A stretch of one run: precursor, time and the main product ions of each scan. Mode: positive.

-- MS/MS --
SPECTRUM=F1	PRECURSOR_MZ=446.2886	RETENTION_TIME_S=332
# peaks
• ion 121.1011: 14
• ion 125.0908: 15
• ion 132.0342: 11
• ion 146.0987: 11
• ion 159.0904: 10
• ion 159.1144: 16
• ion 165.0925: 15
• ion 185.0512: 10
• ion 185.0870: 11
• ion 195.1085: 11
• ion 197.1313: 14
• ion 199.1463: 13
• ion 209.1307: 18
• ion 211.1396: 13
• ion 211.9696: 11
• ion 214.1369: 11
• ion 215.1389: 12
• ion 223.1488: 22
• ion 241.1416: 10
• ion 269.1660: 16
• ion 270.1339: 11
• ion 271.1306: 10
• ion 278.2054: 10
• ion 281.2340: 18
• ion 293.2176: 18
• ion 297.1147: 10
• ion 299.1362: 23
• ion 317.2191: 10
• ion 318.2299: 16
• ion 335.2331: 18
• ion 346.2728: 29
• ion 354.1805: 13
• ion 357.2171: 18
• ion 364.2856: 100
• ion 365.2885: 34
• ion 366.2851: 10

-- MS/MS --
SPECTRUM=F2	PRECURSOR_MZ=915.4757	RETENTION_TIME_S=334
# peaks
• ion 126.0527: 23
• ion 136.0756: 18
• ion 138.0527: 22
• ion 186.0704: 19
• ion 198.1299: 25
• ion 204.0843: 35
• ion 226.1217: 100
• ion 228.1264: 23
• ion 233.1203: 19
• ion 244.1281: 43
• ion 245.1102: 45
• ion 263.1383: 17
• ion 274.0929: 19
• ion 278.1491: 20
• ion 299.1329: 39
• ion 302.1505: 17
• ion 324.1519: 23
• ion 337.1446: 19
• ion 339.2000: 32
• ion 341.1789: 35
• ion 342.1742: 19
• ion 342.2020: 17
• ion 353.1872: 21
• ion 451.2246: 22
• ion 455.2529: 22
• ion 458.2592: 23
• ion 556.6826: 19
• ion 564.3207: 25
• ion 583.3264: 19
• ion 598.2926: 18
• ion 599.3156: 26
• ion 653.0033: 19
• ion 708.5795: 18
• ion 824.4235: 19
• ion 828.4434: 24
• ion 839.4390: 18

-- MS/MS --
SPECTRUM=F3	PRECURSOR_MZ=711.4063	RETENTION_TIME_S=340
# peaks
• ion 102.0546: 10
• ion 120.0835: 11
• ion 155.0798: 10
• ion 169.1361: 9
• ion 171.1121: 18
• ion 183.1125: 10
• ion 197.1286: 13
• ion 199.1070: 41
• ion 208.1082: 12
• ion 227.1028: 100
• ion 228.1060: 12
• ion 229.1161: 40
• ion 247.1270: 11
• ion 280.1675: 9
• ion 296.1912: 14
• ion 297.1895: 11
• ion 297.6935: 9
• ion 298.1715: 51
• ion 338.1304: 11
• ion 342.1862: 19
• ion 343.1943: 10
• ion 344.1807: 99
• ion 345.1845: 21
• ion 346.2196: 12
• ion 369.2439: 19
• ion 397.2452: 29
• ion 398.2412: 14
• ion 428.2747: 11
• ion 455.2612: 19
• ion 468.3205: 18
• ion 496.3109: 26
• ion 497.3164: 20
• ion 555.3286: 9
• ion 583.3199: 49
• ion 585.3296: 10
• ion 682.3855: 11

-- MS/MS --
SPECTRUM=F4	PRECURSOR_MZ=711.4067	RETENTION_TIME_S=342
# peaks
• ion 119.9209: 18
• ion 120.0809: 43
• ion 121.1036: 23
• ion 136.0754: 27
• ion 195.1134: 26
• ion 199.1049: 55
• ion 200.1091: 19
• ion 217.1288: 23
• ion 227.1039: 57
• ion 229.1188: 42
• ion 229.1792: 19
• ion 234.1675: 17
• ion 247.1283: 24
• ion 248.1322: 19
• ion 251.0822: 23
• ion 256.2172: 20
• ion 289.1221: 19
• ion 298.1724: 36
• ion 326.1775: 21
• ion 341.2625: 26
• ion 342.1845: 45
• ion 344.1794: 100
• ion 345.1860: 19
• ion 353.1580: 18
• ion 397.2471: 36
• ion 427.2791: 38
• ion 453.2466: 17
• ion 455.2564: 26
• ion 472.2887: 18
• ion 478.3060: 27
• ion 496.3089: 29
• ion 505.1796: 18
• ion 522.2275: 18
• ion 583.3227: 56
• ion 584.3256: 29
• ion 593.3712: 20

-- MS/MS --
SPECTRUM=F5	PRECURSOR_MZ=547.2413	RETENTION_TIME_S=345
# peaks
• ion 65.0336: 9
• ion 120.0790: 14
• ion 133.1001: 11
• ion 136.0721: 13
• ion 159.1150: 11
• ion 160.0690: 9
• ion 163.1518: 11
• ion 176.1063: 23
• ion 185.1272: 12
• ion 203.0961: 16
• ion 204.1008: 19
• ion 208.0603: 13
• ion 217.1609: 13
• ion 219.0862: 11
• ion 222.1125: 12
• ion 227.1746: 15
• ion 234.1114: 100
• ion 235.1141: 35
• ion 237.0950: 10
• ion 253.2017: 11
• ion 262.1193: 11
• ion 284.1066: 13
• ion 289.0710: 9
• ion 295.2271: 10
• ion 312.1227: 17
• ion 352.0863: 10
• ion 353.2461: 10
• ion 365.1015: 10
• ion 367.1120: 9
• ion 382.1274: 22
• ion 410.1529: 12
• ion 428.2792: 38
• ion 429.2804: 15
• ion 502.1845: 24
• ion 503.1866: 12
• ion 504.2666: 13

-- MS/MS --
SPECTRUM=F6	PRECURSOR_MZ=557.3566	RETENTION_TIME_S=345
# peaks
• ion 98.9829: 5
• ion 141.0777: 5
• ion 142.0853: 5
• ion 149.1366: 4
• ion 157.1152: 4
• ion 173.1333: 6
• ion 183.1111: 5
• ion 184.0625: 4
• ion 184.1104: 4
• ion 184.1293: 7
• ion 198.1222: 5
• ion 203.1524: 6
• ion 210.1422: 6
• ion 211.1540: 7
• ion 222.1510: 4
• ion 227.1037: 8
• ion 240.1286: 5
• ion 241.1591: 5
• ion 245.1329: 5
• ion 254.1388: 4
• ion 287.1493: 7
• ion 296.1740: 5
• ion 299.1384: 7
• ion 302.0041: 5
• ion 311.0807: 5
• ion 328.1935: 4
• ion 363.1706: 6
• ion 367.1732: 4
• ion 394.6899: 5
• ion 404.4442: 5
• ion 428.2074: 4
• ion 467.1358: 5
• ion 502.3020: 5
• ion 539.3487: 4
• ion 540.3417: 6
• ion 557.3573: 100

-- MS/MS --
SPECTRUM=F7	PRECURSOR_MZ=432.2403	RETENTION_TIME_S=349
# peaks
• ion 101.0444: 20
• ion 109.0999: 32
• ion 121.1000: 34
• ion 129.0990: 17
• ion 132.0121: 22
• ion 137.0975: 19
• ion 143.0884: 24
• ion 146.0278: 20
• ion 151.1139: 17
• ion 161.1297: 20
• ion 162.1102: 20
• ion 165.0931: 20
• ion 170.0980: 17
• ion 172.1271: 19
• ion 177.1251: 17
• ion 178.1208: 17
• ion 204.1098: 17
• ion 222.0916: 31
• ion 225.0881: 18
• ion 232.0970: 21
• ion 240.1058: 93
• ion 241.1114: 50
• ion 258.1172: 41
• ion 259.1108: 23
• ion 263.1978: 22
• ion 270.1125: 20
• ion 286.1092: 52
• ion 291.1902: 28
• ion 293.2142: 50
• ion 294.2143: 30
• ion 304.1232: 70
• ion 368.2163: 48
• ion 396.2161: 23
• ion 414.2301: 100
• ion 415.2404: 21
• ion 432.2394: 21

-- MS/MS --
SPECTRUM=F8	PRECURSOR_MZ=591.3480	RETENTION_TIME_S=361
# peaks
• ion 233.1318: 22
• ion 278.1908: 100
• ion 279.1935: 25
• ion 280.1958: 4
• ion 591.3439: 6

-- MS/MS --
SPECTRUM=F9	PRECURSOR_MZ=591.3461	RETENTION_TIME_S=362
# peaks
• ion 117.0693: 4
• ion 233.1325: 22
• ion 278.1905: 100
• ion 279.1931: 23
• ion 591.3411: 6

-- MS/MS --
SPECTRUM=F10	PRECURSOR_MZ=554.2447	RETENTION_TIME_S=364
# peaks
• ion 131.0516: 5
• ion 147.1183: 5
• ion 148.0852: 4
• ion 159.1159: 6
• ion 168.0813: 5
• ion 171.0865: 4
• ion 178.1704: 5
• ion 184.0791: 7
• ion 187.1111: 7
• ion 197.0875: 5
• ion 204.1654: 4
• ion 211.1454: 5
• ion 227.1835: 6
• ion 301.1588: 5
• ion 315.1183: 5
• ion 319.2416: 7
• ion 323.6652: 6
• ion 334.2533: 5
• ion 336.0728: 8
• ion 338.2526: 5
• ion 340.1701: 6
• ion 340.2691: 5
• ion 356.2671: 6
• ion 367.1582: 5
• ion 367.8365: 4
• ion 369.6572: 5
• ion 380.2693: 5
• ion 394.2739: 7
• ion 395.2709: 5
• ion 403.1307: 5
• ion 454.2926: 9
• ion 518.2224: 7
• ion 519.2327: 5
• ion 536.2299: 9
• ion 537.2457: 9
• ion 554.2460: 100

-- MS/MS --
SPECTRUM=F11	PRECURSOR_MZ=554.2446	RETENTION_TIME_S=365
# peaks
• ion 97.0309: 3
• ion 105.0699: 6
• ion 114.0530: 3
• ion 119.0865: 4
• ion 184.0728: 6
• ion 189.1244: 5
• ion 197.0798: 5
• ion 209.1400: 3
• ion 211.1465: 4
• ion 213.1645: 4
• ion 222.0861: 5
• ion 227.1432: 4
• ion 236.1718: 3
• ion 254.1158: 6
• ion 293.3383: 4
• ion 300.1385: 5
• ion 317.1150: 4
• ion 332.2197: 3
• ion 337.2456: 10
• ion 338.2564: 5
• ion 361.2253: 3
• ion 394.2754: 7
• ion 412.2813: 7
• ion 418.1665: 4
• ion 429.9632: 4
• ion 447.2592: 5
• ion 454.3537: 4
• ion 456.3217: 3
• ion 467.0890: 3
• ion 499.3116: 6
• ion 500.3062: 5
• ion 501.2231: 4
• ion 501.3095: 4
• ion 536.2394: 10
• ion 552.3396: 4
• ion 554.2414: 100

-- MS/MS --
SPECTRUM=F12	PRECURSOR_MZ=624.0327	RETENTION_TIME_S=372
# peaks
• ion 477.9888: 5
• ion 540.0057: 12
• ion 558.0162: 4
• ion 622.0291: 100

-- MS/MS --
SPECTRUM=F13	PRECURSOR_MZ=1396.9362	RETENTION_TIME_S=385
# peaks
• ion 337.2523: 8
• ion 412.2860: 58
• ion 413.2884: 18
• ion 430.2968: 86
• ion 431.2988: 23
• ion 448.3069: 64
• ion 449.3089: 17
• ion 466.3189: 100
• ion 467.3203: 36
• ion 468.3222: 6
• ion 931.6290: 29
• ion 932.6303: 19
• ion 933.6326: 4

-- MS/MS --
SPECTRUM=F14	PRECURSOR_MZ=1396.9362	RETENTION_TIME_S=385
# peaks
• ion 337.2524: 6
• ion 412.2860: 54
• ion 413.2882: 17
• ion 430.2968: 78
• ion 431.2990: 23
• ion 448.3068: 59
• ion 449.3090: 15
• ion 466.3185: 100
• ion 467.3203: 32
• ion 468.3222: 6
• ion 931.6280: 28
• ion 932.6310: 16

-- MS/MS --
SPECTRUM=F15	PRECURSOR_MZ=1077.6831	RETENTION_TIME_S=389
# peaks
• ion 337.2521: 20
• ion 338.2549: 6
• ion 412.2846: 100
• ion 413.2873: 27
• ion 414.2989: 39
• ion 415.3026: 12
• ion 430.2953: 78
• ion 431.2982: 21
• ion 432.3093: 25
• ion 433.3139: 8
• ion 448.3054: 33
• ion 449.3089: 9
• ion 450.3200: 11
• ion 466.3161: 46
• ion 467.3196: 11

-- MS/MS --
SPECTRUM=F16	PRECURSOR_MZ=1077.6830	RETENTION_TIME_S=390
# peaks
• ion 337.2523: 24
• ion 338.2547: 5
• ion 412.2844: 100
• ion 413.2878: 32
• ion 414.2991: 41
• ion 415.3024: 11
• ion 430.2950: 80
• ion 431.2979: 19
• ion 432.3086: 26
• ion 433.3123: 7
• ion 448.3046: 33
• ion 449.3073: 9
• ion 450.3195: 10
• ion 466.3157: 39
• ion 467.3184: 12

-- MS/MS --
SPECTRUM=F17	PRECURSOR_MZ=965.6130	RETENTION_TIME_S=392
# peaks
• ion 319.2432: 5
• ion 337.2520: 22
• ion 338.2544: 6
• ion 412.2844: 100
• ion 413.2868: 32
• ion 414.2892: 5
• ion 430.2949: 75
• ion 431.2980: 20
• ion 432.3007: 5
• ion 448.3050: 32
• ion 449.3086: 9
• ion 464.2819: 20
• ion 465.2840: 5
• ion 466.3161: 33
• ion 467.3185: 9

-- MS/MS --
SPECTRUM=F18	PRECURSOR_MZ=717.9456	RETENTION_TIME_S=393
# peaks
• ion 199.1492: 7
• ion 227.1417: 4
• ion 299.1382: 13
• ion 319.2403: 10
• ion 320.2430: 4
• ion 337.2515: 26
• ion 338.2541: 7
• ion 412.2827: 60
• ion 413.2875: 21
• ion 414.2901: 5
• ion 430.2940: 28
• ion 431.2972: 9
• ion 448.3018: 7
• ion 466.3203: 5
• ion 475.1665: 7
• ion 504.2633: 100
• ion 505.2654: 29
• ion 506.2679: 8
• ion 522.2667: 16
• ion 523.2846: 5

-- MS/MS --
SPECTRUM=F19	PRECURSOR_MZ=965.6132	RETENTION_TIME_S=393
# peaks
• ion 319.2395: 4
• ion 337.2523: 21
• ion 338.2548: 5
• ion 412.2847: 100
• ion 413.2867: 26
• ion 414.2903: 4
• ion 430.2949: 62
• ion 431.2974: 17
• ion 448.3050: 25
• ion 449.3073: 8
• ion 464.2814: 17
• ion 465.2847: 5
• ion 466.3153: 25
• ion 467.3183: 8

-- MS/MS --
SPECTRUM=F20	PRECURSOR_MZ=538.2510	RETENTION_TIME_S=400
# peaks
• ion 95.0906: 7
• ion 123.0737: 7
• ion 126.0954: 8
• ion 147.1119: 8
• ion 150.1239: 7
• ion 165.0694: 7
• ion 195.1167: 7
• ion 233.2939: 7
• ion 243.1945: 8
• ion 245.0731: 7
• ion 249.1225: 12
• ion 263.0762: 7
• ion 264.0798: 7
• ion 275.1173: 6
• ion 277.1917: 7
• ion 290.0826: 7
• ion 296.0922: 7
• ion 299.1317: 10
• ion 302.0735: 7
• ion 312.2455: 12
• ion 319.2384: 8
• ion 324.2898: 7
• ion 330.2460: 7
• ion 337.2519: 10
• ion 356.1544: 8
• ion 357.1004: 7
• ion 359.2284: 6
• ion 380.1910: 7
• ion 443.2997: 7
• ion 478.8471: 7
• ion 479.2560: 8
• ion 502.2288: 22
• ion 503.2415: 7
• ion 520.2417: 22
• ion 521.2455: 21
• ion 538.2510: 100

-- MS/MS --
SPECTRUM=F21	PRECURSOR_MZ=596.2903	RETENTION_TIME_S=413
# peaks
• ion 56.0285: 5
• ion 121.1080: 5
• ion 141.0165: 6
• ion 158.1147: 5
• ion 158.9946: 5
• ion 159.0899: 6
• ion 165.0975: 5
• ion 175.1261: 5
• ion 198.1073: 7
• ion 213.0562: 5
• ion 215.0366: 5
• ion 285.1206: 6
• ion 309.1413: 5
• ion 311.2361: 9
• ion 313.2404: 5
• ion 319.9994: 6
• ion 337.2537: 6
• ion 357.0779: 5
• ion 362.2045: 6
• ion 381.2896: 6
• ion 393.1991: 5
• ion 394.2755: 7
• ion 395.2819: 6
• ion 412.2862: 5
• ion 429.4564: 5
• ion 502.7348: 5
• ion 522.2454: 5
• ion 536.2187: 7
• ion 538.2549: 6
• ion 544.3326: 5
• ion 549.2037: 7
• ion 560.2713: 10
• ion 578.2738: 17
• ion 579.2780: 7
• ion 594.2784: 15
• ion 596.2922: 100

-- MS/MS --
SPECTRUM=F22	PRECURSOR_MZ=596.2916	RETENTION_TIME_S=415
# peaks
• ion 129.0905: 4
• ion 159.0672: 3
• ion 195.1361: 3
• ion 203.1711: 5
• ion 204.1539: 3
• ion 209.8103: 3
• ion 235.0123: 3
• ion 237.1196: 3
• ion 239.1195: 3
• ion 247.0780: 5
• ion 255.2366: 3
• ion 275.1053: 4
• ion 295.2444: 5
• ion 299.1281: 5
• ion 327.1431: 5
• ion 330.1447: 3
• ion 343.0281: 4
• ion 361.1950: 3
• ion 369.2923: 5
• ion 387.3182: 7
• ion 390.1557: 4
• ion 399.2273: 3
• ion 412.2932: 3
• ion 473.2956: 4
• ion 496.3461: 4
• ion 518.2011: 8
• ion 560.2596: 4
• ion 569.5400: 3
• ion 578.2758: 5
• ion 579.2910: 8
• ion 580.2706: 4
• ion 581.2978: 3
• ion 587.3427: 4
• ion 594.2689: 6
• ion 594.3712: 4
• ion 596.2907: 100

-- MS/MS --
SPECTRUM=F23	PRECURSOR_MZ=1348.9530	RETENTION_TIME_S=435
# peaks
• ion 339.2676: 4
• ion 414.3037: 87
• ion 415.3046: 53
• ion 416.3069: 7
• ion 432.3141: 100
• ion 433.3150: 52
• ion 434.3171: 6
• ion 450.3238: 73
• ion 451.3257: 25
• ion 899.6387: 23
• ion 900.6404: 14

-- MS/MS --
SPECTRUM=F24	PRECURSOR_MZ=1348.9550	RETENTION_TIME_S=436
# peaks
• ion 339.2685: 5
• ion 414.3040: 86
• ion 415.3053: 53
• ion 416.3075: 7
• ion 432.3145: 100
• ion 433.3156: 53
• ion 434.3173: 7
• ion 450.3241: 72
• ion 451.3256: 24
• ion 899.6393: 22
• ion 900.6411: 12

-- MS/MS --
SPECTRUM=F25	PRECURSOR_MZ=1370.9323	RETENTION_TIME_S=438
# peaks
• ion 414.2993: 10
• ion 432.3096: 8
• ion 472.3039: 100
• ion 473.3067: 30
• ion 474.3085: 5
• ion 921.6174: 6

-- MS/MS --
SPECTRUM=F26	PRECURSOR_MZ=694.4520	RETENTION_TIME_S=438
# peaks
• ion 158.0786: 7
• ion 161.1313: 6
• ion 175.1469: 7
• ion 201.1635: 8
• ion 202.1728: 4
• ion 215.1799: 7
• ion 229.1595: 5
• ion 238.1427: 6
• ion 252.1593: 5
• ion 264.1566: 5
• ion 321.2541: 12
• ion 322.2600: 5
• ion 339.2678: 18
• ion 340.2724: 10
• ion 351.2515: 5
• ion 414.2994: 100
• ion 415.3026: 26
• ion 416.3053: 7
• ion 432.3101: 12
• ion 462.2816: 4
• ion 470.2596: 5
• ion 472.3032: 17
• ion 473.3083: 6
• ion 488.2678: 86
• ion 489.2704: 28
• ion 490.2731: 5
• ion 506.2772: 48
• ion 507.2808: 19
• ion 524.2874: 13
• ion 525.2917: 5

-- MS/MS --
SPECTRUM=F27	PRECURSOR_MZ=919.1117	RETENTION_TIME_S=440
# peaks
• ion 414.2999: 41
• ion 415.3026: 12
• ion 432.3093: 17
• ion 433.3133: 5
• ion 450.3201: 6
• ion 472.3033: 100
• ion 473.3055: 22
• ion 488.2669: 6

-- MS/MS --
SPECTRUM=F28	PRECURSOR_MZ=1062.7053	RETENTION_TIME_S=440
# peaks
• ion 158.0813: 8
• ion 159.1150: 4
• ion 201.1716: 4
• ion 203.1791: 9
• ion 215.1786: 7
• ion 217.1903: 4
• ion 243.2124: 6
• ion 255.2062: 4
• ion 301.1509: 6
• ion 321.2569: 5
• ion 339.2672: 8
• ion 365.3196: 6
• ion 383.3303: 46
• ion 384.3312: 17
• ion 384.3925: 5
• ion 394.2699: 13
• ion 401.3387: 56
• ion 402.3381: 15
• ion 403.3497: 6
• ion 412.2851: 8
• ion 414.2990: 100
• ion 415.3003: 33
• ion 416.3165: 6
• ion 419.3505: 31
• ion 420.3597: 7
• ion 432.3108: 39
• ion 433.3118: 27
• ion 450.3224: 19
• ion 451.3232: 5
• ion 541.3445: 4
• ion 559.3617: 12
• ion 577.3746: 12
• ion 578.3703: 6
• ion 595.3785: 6
• ion 596.3862: 7
• ion 613.3719: 6

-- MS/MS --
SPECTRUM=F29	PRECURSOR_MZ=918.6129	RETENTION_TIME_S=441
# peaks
• ion 339.2669: 4
• ion 414.3005: 49
• ion 415.3033: 17
• ion 432.3104: 23
• ion 433.3131: 7
• ion 450.3211: 9
• ion 472.3033: 100
• ion 473.3059: 18
• ion 488.2676: 6
• ion 506.2765: 4

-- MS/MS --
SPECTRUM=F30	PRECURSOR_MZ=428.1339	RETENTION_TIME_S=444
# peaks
• ion 179.0712: 14
• ion 193.0489: 50
• ion 194.0529: 6
• ion 205.0724: 5
• ion 218.0801: 5
• ion 220.0953: 7
• ion 221.0689: 19
• ion 234.0749: 4
• ion 236.0916: 100
• ion 237.0945: 13
• ion 339.2667: 4
• ion 340.1172: 8
• ion 400.1378: 18
• ion 428.1345: 19

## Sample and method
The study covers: Homo sapiens, Rattus norvegicus
Mass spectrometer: maXis
Preparation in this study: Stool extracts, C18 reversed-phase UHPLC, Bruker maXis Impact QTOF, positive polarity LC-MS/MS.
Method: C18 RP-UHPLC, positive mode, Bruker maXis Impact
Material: stool
Dataset: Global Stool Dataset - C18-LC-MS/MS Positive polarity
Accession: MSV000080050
